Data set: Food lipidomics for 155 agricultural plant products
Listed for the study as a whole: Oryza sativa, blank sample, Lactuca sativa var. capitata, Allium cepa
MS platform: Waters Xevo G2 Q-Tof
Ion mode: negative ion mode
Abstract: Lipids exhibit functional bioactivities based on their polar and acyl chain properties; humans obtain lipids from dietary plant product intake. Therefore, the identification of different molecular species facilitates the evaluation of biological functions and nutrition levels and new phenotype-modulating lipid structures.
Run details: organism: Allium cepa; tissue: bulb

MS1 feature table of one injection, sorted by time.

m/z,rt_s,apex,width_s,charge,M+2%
600.393,194,4.3e2,2,-,-
609.431,194,2.8e2,2,-,-
261.892,195,4.3e2,3,-,-
835.549,195,2.0e2,2,-,-
320.719,195,4.0e2,3,-,-
695.462,195,3.6e2,1,-,-
197.809,195,6.7e2,1,-,-
693.455,195,6.4e2,3,-,-
670.449,195,5.4e2,3,-,-
101.933,195,2.5e2,3,-,-
200.858,195,2.9e2,3,-,-
303.945,196,2.1e2,3,-,-
216.914,196,2.6e2,3,-,-
693.444,196,5.4e2,4,-,-
322.717,196,3.8e2,5,-,-
223.840,196,2.7e2,5,-,-
536.370,196,3.4e2,4,-,-
263.887,196,2.9e2,1,-,-
196.883,196,2.4e2,3,-,-
297.873,197,2.9e2,3,-,-
162.837,197,3.9e2,4,-,-
619.418,197,3.9e2,3,-,-
144.880,197,3.0e2,3,-,-
157.928,197,3.3e2,2,-,-
174.956,197,2.0e2,2,-,-
106.039,198,2.7e2,1,-,-
621.443,198,2.0e2,1,-,-
730.507,198,4.2e2,1,-,-
672.470,198,2.0e2,3,-,-
153.865,198,2.1e2,2,-,-
160.843,199,1.9e2,3,-,-
736.499,200,3.2e2,2,-,-
199.804,200,3.2e2,9,-,-
255.825,200,4.9e2,2,-,-
283.262,200,6.1e2,3,-,-
259.821,200,2.4e2,3,-,-
818.551,200,2.0e2,5,-,-
124.050,200,1.9e2,3,-,-
402.166,200,1.8e2,4,-,-
182.838,201,3.2e2,1,-,-
196.885,201,2.1e2,2,-,-
697.479,201,1.9e2,2,-,-
134.895,201,5.4e2,6,-,-
320.712,201,3.7e2,2,-,-
635.456,202,5.8e2,5,-,-
101.934,202,2.9e2,4,-,-
139.010,202,2.6e2,4,-,-
664.443,202,2.1e2,3,-,-
142.882,203,2.2e2,4,-,-
736.280,204,2.8e2,4,-,-
614.413,204,6.6e2,6,-,-
693.460,204,3.5e2,3,-,-
106.042,204,2.0e2,5,-,-
671.469,205,5.9e2,12,-,-
123.058,205,2.6e2,5,-,-
320.718,205,2.6e2,4,-,-
692.450,205,2.4e2,4,-,-
817.491,205,1.9e2,5,-,-
692.435,206,3.2e2,2,-,-
1100.673,207,5.2e2,2,-,-
740.520,207,2.7e2,2,-,-
144.883,207,3.1e2,2,-,-
1054.653,207,2.9e2,3,-,-
843.479,207,2.3e2,3,-,-
199.804,207,4.0e2,3,-,-
844.508,207,2.1e2,3,-,-
174.957,207,2.5e2,1,-,-
101.932,207,2.0e2,2,-,-
693.450,208,5.0e2,1,-,-
162.843,208,2.8e2,1,-,-
137.011,208,2.4e2,2,-,-
836.475,208,5.3e2,3,-,-
263.891,208,2.4e2,3,-,-
221.845,209,6.3e2,6,-,-
144.877,209,3.2e2,2,-,-
322.721,209,2.3e2,3,-,-
144.886,209,2.7e2,2,-,-
219.949,209,2.5e2,1,-,-
876.524,209,5.2e2,1,-,-
768.494,209,3.6e2,2,-,-
261.897,209,2.5e2,1,-,-
817.500,209,1.9e2,1,-,-
672.479,209,4.0e2,2,-,-
729.483,209,2.2e2,2,-,-
177.900,210,2.6e2,2,-,-
836.485,210,5.8e2,2,1,-
671.465,210,5.4e2,8,1,-
700.491,210,5.2e2,3,-,-
754.517,210,5.0e2,2,-,-
199.806,210,3.4e2,3,-,-
755.502,210,3.3e2,3,-,-
800.560,210,2.7e2,1,-,-
695.460,210,2.4e2,2,-,-
815.511,210,6.5e2,4,-,-
670.451,210,6.4e2,2,-,-
1034.559,210,4.5e2,2,-,-
1095.563,210,3.9e2,4,-,-
320.717,211,3.8e2,2,-,-
226.902,211,2.4e2,3,-,-
124.051,211,1.9e2,3,-,-
998.580,211,6.7e2,2,1,-
107.025,211,5.7e2,3,-,-
899.497,211,2.0e2,3,-,-
929.463,211,6.1e2,2,-,-
221.847,211,4.7e2,1,-,-
965.419,211,3.9e2,2,-,-
753.515,211,3.1e2,4,-,-
929.473,211,4.9e2,4,-,-
157.929,211,2.0e2,3,-,-
144.884,212,3.2e2,3,-,-
261.895,212,3.1e2,3,-,-
740.527,212,6.2e2,3,-,-
257.821,212,3.8e2,4,-,-
142.882,213,3.5e2,7,-,-
918.470,213,2.6e2,2,-,-
984.608,213,2.1e2,2,-,-
693.454,213,4.1e2,5,1,-
843.539,213,2.4e2,5,-,-
730.494,213,1.9e2,2,-,-
919.445,213,3.8e2,2,-,-
939.620,213,2.8e2,2,-,-
106.039,213,2.2e2,3,-,-
917.481,214,3.6e2,2,-,-
697.482,214,3.3e2,4,-,-
221.845,214,3.1e2,4,-,-
195.812,215,6.4e2,8,-,-
955.487,215,6.0e2,4,-,-
822.526,215,5.1e2,4,-,-
750.490,215,2.5e2,3,-,-
977.468,215,2.2e2,3,-,-
320.713,215,3.0e2,4,-,-
694.449,216,3.1e2,3,-,-
692.443,216,2.5e2,4,-,-
797.488,216,2.8e2,2,-,-
159.978,216,1.9e2,6,-,-
831.517,216,4.7e2,2,-,-
322.719,216,3.6e2,3,-,-
199.807,216,2.4e2,3,-,-
745.528,217,6.5e2,2,-,-
761.519,217,5.4e2,3,1,-
718.551,217,6.4e2,3,-,-
695.469,217,3.4e2,7,-,-
691.433,217,5.3e2,6,-,-
754.525,217,4.9e2,4,-,-
672.468,217,4.8e2,1,-,-
878.534,217,3.9e2,2,1,-
719.564,217,2.1e2,2,-,-
255.821,217,2.9e2,2,-,-
822.537,217,2.7e2,3,-,-
324.713,217,1.9e2,5,-,-
693.463,218,5.4e2,2,-,-
399.354,218,2.3e2,5,-,-
848.486,218,4.9e2,3,-,-
847.525,218,4.0e2,4,-,-
565.402,218,3.6e2,2,-,-
1577.097,218,2.4e2,2,-,-
124.049,218,1.9e2,2,-,-
867.449,218,4.5e2,4,-,-
892.542,219,6.7e2,4,-,-
844.542,219,5.2e2,4,-,-
137.007,219,3.1e2,5,-,-
694.467,219,2.9e2,5,-,-
867.475,219,2.7e2,4,-,-
901.367,219,1.9e2,4,-,-
815.575,220,6.7e2,3,-,-
671.460,220,5.9e2,6,-,-
873.454,220,3.3e2,5,-,-
708.465,220,2.3e2,5,-,-
937.595,222,3.4e2,3,-,-
1549.068,222,2.3e2,4,-,-
974.450,222,5.2e2,6,-,-
973.564,222,3.1e2,5,-,-
670.470,222,2.4e2,4,-,-
322.712,223,6.0e2,5,-,-
837.552,223,5.4e2,3,-,-
935.452,223,4.9e2,6,-,-
798.511,223,2.2e2,6,-,-
977.384,223,6.0e2,6,-,-
829.531,223,3.1e2,2,-,-
791.527,224,5.5e2,2,1,-
975.462,224,5.4e2,5,-,-
977.403,224,4.2e2,4,-,-
812.469,226,5.3e2,7,-,-
837.512,226,3.1e2,5,-,-
101.938,226,2.8e2,5,-,-
906.348,226,2.0e2,8,-,-
830.527,226,6.7e2,5,-,-
796.565,226,6.2e2,5,-,-
892.388,226,3.5e2,6,-,-
101.933,226,2.4e2,5,-,-
121.039,226,2.1e2,7,-,-
1479.078,228,6.5e2,5,-,-
864.408,228,3.0e2,4,1,-
1582.043,228,2.1e2,5,-,-
890.375,229,4.1e2,4,-,-
887.377,229,3.6e2,5,-,-
698.484,229,6.4e2,5,-,-
699.477,229,6.3e2,4,-,-
1463.046,229,5.2e2,4,1,53
671.460,230,6.6e2,4,-,-
1490.040,230,5.2e2,4,-,-
1457.996,230,4.5e2,3,-,-
693.447,230,3.4e2,3,-,-
790.557,230,3.2e2,6,-,-
885.463,230,1.8e2,3,-,-
683.470,231,6.1e2,6,-,-
1456.017,231,5.2e2,6,-,-
738.499,231,4.1e2,6,-,-
1477.059,231,3.7e2,5,-,-
144.881,231,3.4e2,8,-,-
1462.057,232,6.3e2,6,-,-
786.530,232,5.3e2,10,-,-
725.495,232,3.8e2,4,-,-
320.712,232,3.2e2,7,-,-
842.456,232,4.9e2,5,-,-
1037.571,232,4.6e2,5,-,-
849.547,232,4.0e2,6,-,-
794.545,232,3.7e2,6,-,-
978.589,232,3.2e2,4,-,-
1459.113,234,4.1e2,5,-,-
322.717,234,2.8e2,6,-,-
1003.601,234,2.5e2,5,-,-
1023.627,234,2.5e2,4,-,-
695.469,234,2.2e2,5,-,-
869.529,234,1.9e2,4,-,-
856.536,234,1.8e2,5,-,-
614.504,234,3.8e2,3,-,-
738.528,234,3.3e2,4,-,-
841.513,234,3.2e2,3,-,-
804.581,234,2.4e2,4,-,-
802.547,235,4.7e2,4,-,-
691.436,235,3.1e2,10,-,-
697.486,236,5.4e2,6,-,-
631.491,236,5.3e2,2,-,-
197.807,236,4.2e2,2,-,-
733.526,236,3.6e2,5,-,-
774.516,236,3.2e2,3,-,-
195.809,236,3.0e2,4,-,-
723.507,236,2.5e2,4,-,-
758.504,236,6.6e2,5,-,-
973.603,236,5.9e2,2,-,-
878.524,237,6.2e2,13,-,-
838.534,237,3.7e2,4,-,-
142.880,237,3.0e2,14,-,-
894.556,238,5.4e2,7,1,-
1495.060,238,1.8e2,5,-,-
812.526,238,3.5e2,7,-,-
1483.040,240,4.1e2,7,-,-
861.532,241,4.5e2,9,-,-
182.844,241,1.8e2,6,-,-
758.495,242,2.8e2,4,-,-
953.582,243,6.0e2,4,-,-
862.548,243,3.7e2,7,-,-
763.578,243,3.4e2,6,-,-
1599.094,243,2.4e2,9,-,-
752.548,244,5.8e2,5,-,-
322.717,244,2.0e2,7,-,-
880.559,244,1.8e2,5,-,-
1004.623,245,2.3e2,5,-,-
856.582,245,2.1e2,5,-,-
669.448,246,6.0e2,7,-,-
825.540,246,5.0e2,5,-,-
670.458,246,5.0e2,9,-,-
728.529,246,4.2e2,5,-,-
870.561,246,3.3e2,4,-,-
747.534,246,2.6e2,3,-,-
773.540,246,5.1e2,4,-,-
873.533,246,3.9e2,7,-,-
864.597,246,3.6e2,5,-,-
879.529,246,3.1e2,9,-,-
818.538,247,5.0e2,14,1,-
123.057,247,2.1e2,7,-,-
870.546,248,5.7e2,5,-,-
854.521,248,6.2e2,6,-,-
855.536,248,5.0e2,4,-,-
794.526,248,3.3e2,4,-,-
693.447,248,2.2e2,6,-,-
1585.115,250,1.9e2,6,-,-
1563.121,251,2.0e2,5,-,-
1494.061,252,5.0e2,3,-,-
1496.083,252,4.9e2,8,-,-
671.459,252,2.0e2,5,-,-
783.500,252,2.0e2,4,-,-
715.689,253,4.8e2,4,-,-
841.571,253,2.8e2,9,-,-
1499.096,254,5.6e2,8,-,-
687.502,255,5.6e2,8,-,-
790.547,255,5.6e2,6,-,-
831.575,255,2.6e2,7,-,-
485.285,255,2.0e2,17,-,-
1561.126,256,3.5e2,8,-,-
137.008,256,1.9e2,12,-,-
880.548,257,3.9e2,9,-,-
1500.106,257,3.8e2,7,-,-
922.539,257,3.3e2,5,-,-
871.560,259,3.7e2,6,-,-
187.944,259,2.7e2,7,-,-
182.834,259,2.0e2,7,-,-
840.579,259,4.4e2,6,-,-
898.557,259,2.7e2,6,-,-
1525.108,259,2.4e2,8,-,-
897.588,259,2.3e2,6,-,-
854.521,260,6.6e2,9,-,-
844.556,260,6.0e2,5,-,-
148.053,260,4.1e2,4,-,-
880.536,261,5.1e2,10,-,-
842.592,261,4.0e2,12,-,-
1550.125,262,3.6e2,4,-,-
795.558,262,3.9e2,4,-,-
713.520,262,2.7e2,6,-,-
868.552,262,1.9e2,4,-,-
864.512,262,1.8e2,5,-,-
799.559,263,5.6e2,5,-,-
144.883,263,3.3e2,2,-,-
831.582,263,1.8e2,4,-,-
769.552,264,3.0e2,4,-,-
1551.124,264,1.9e2,2,-,-
197.807,264,5.5e2,4,-,-
916.542,264,3.4e2,4,-,-
142.882,264,3.6e2,5,-,-
672.470,264,2.7e2,11,-,-
538.256,264,2.0e2,2,-,-
869.557,265,3.6e2,3,-,-
134.038,265,2.8e2,3,-,-
160.845,265,2.6e2,2,-,-
843.574,265,3.3e2,5,-,-
536.247,265,3.2e2,1,-,-
856.619,265,2.9e2,2,-,-
815.558,265,2.6e2,3,-,-
898.571,265,1.9e2,3,-,-
718.574,265,3.5e2,1,-,-
485.278,265,2.6e2,2,-,-
694.468,265,1.9e2,2,-,-
195.811,266,5.1e2,5,-,-
354.344,266,3.8e2,1,-,-
979.617,266,2.0e2,2,-,-
842.580,266,3.4e2,3,-,-
953.507,266,3.2e2,1,-,-
692.448,266,2.9e2,3,-,-
257.818,266,2.1e2,3,-,-
320.717,266,2.0e2,2,-,-
1498.084,266,1.8e2,3,-,-
807.561,266,2.7e2,2,-,-
870.563,267,4.0e2,1,-,-
195.816,267,3.1e2,6,-,-
106.040,267,2.1e2,7,-,-
825.578,267,5.2e2,2,-,-
738.515,267,3.4e2,8,-,-
820.564,267,2.4e2,3,-,-
790.590,267,2.4e2,2,-,-
124.049,267,1.8e2,3,-,-
814.496,268,4.1e2,3,-,-
744.560,268,3.4e2,2,-,-
872.587,268,4.4e2,3,-,-
871.584,268,2.9e2,2,-,-
158.978,269,5.3e2,3,-,-
748.591,269,4.7e2,3,-,-
1184.763,269,4.6e2,2,1,-
918.566,269,3.1e2,4,-,-
1015.666,269,3.1e2,4,-,-
697.484,269,2.6e2,6,-,-
518.392,269,2.7e2,3,-,-
123.057,269,2.1e2,6,-,-
197.805,269,4.9e2,3,-,-
821.570,269,4.6e2,5,1,-
847.583,269,2.9e2,3,-,-
844.586,269,2.3e2,2,-,-
870.543,269,2.2e2,3,-,-
857.529,270,4.6e2,3,-,-
793.545,270,4.4e2,3,-,-
898.570,270,3.5e2,2,-,-
221.841,270,2.4e2,4,-,-
694.459,271,3.0e2,5,1,100
109.042,271,4.6e2,2,-,-
858.560,271,4.2e2,4,-,-
692.440,272,2.9e2,2,-,-
106.039,272,2.6e2,2,-,-
1184.771,272,4.1e2,2,-,-
899.553,272,2.9e2,1,-,-
954.488,272,2.2e2,3,-,-
912.573,272,2.7e2,2,-,-
844.574,272,2.1e2,2,-,-
124.052,272,1.8e2,5,-,-
819.541,273,4.4e2,3,-,-
320.709,273,2.0e2,2,-,-
195.811,273,6.6e2,1,-,-
144.883,273,4.9e2,5,-,-
793.547,273,4.3e2,1,-,-
821.577,273,6.4e2,5,-,-
872.581,273,4.0e2,3,-,-
322.712,273,3.8e2,3,-,-
840.531,273,3.6e2,1,-,-
818.564,273,2.7e2,3,-,-
817.592,273,2.6e2,2,-,-
671.474,274,5.7e2,2,-,-
142.883,274,3.4e2,4,-,-
106.042,274,3.2e2,2,-,-
883.540,274,2.7e2,2,-,-
693.450,274,4.3e2,7,-,-
952.509,274,2.7e2,9,-,-
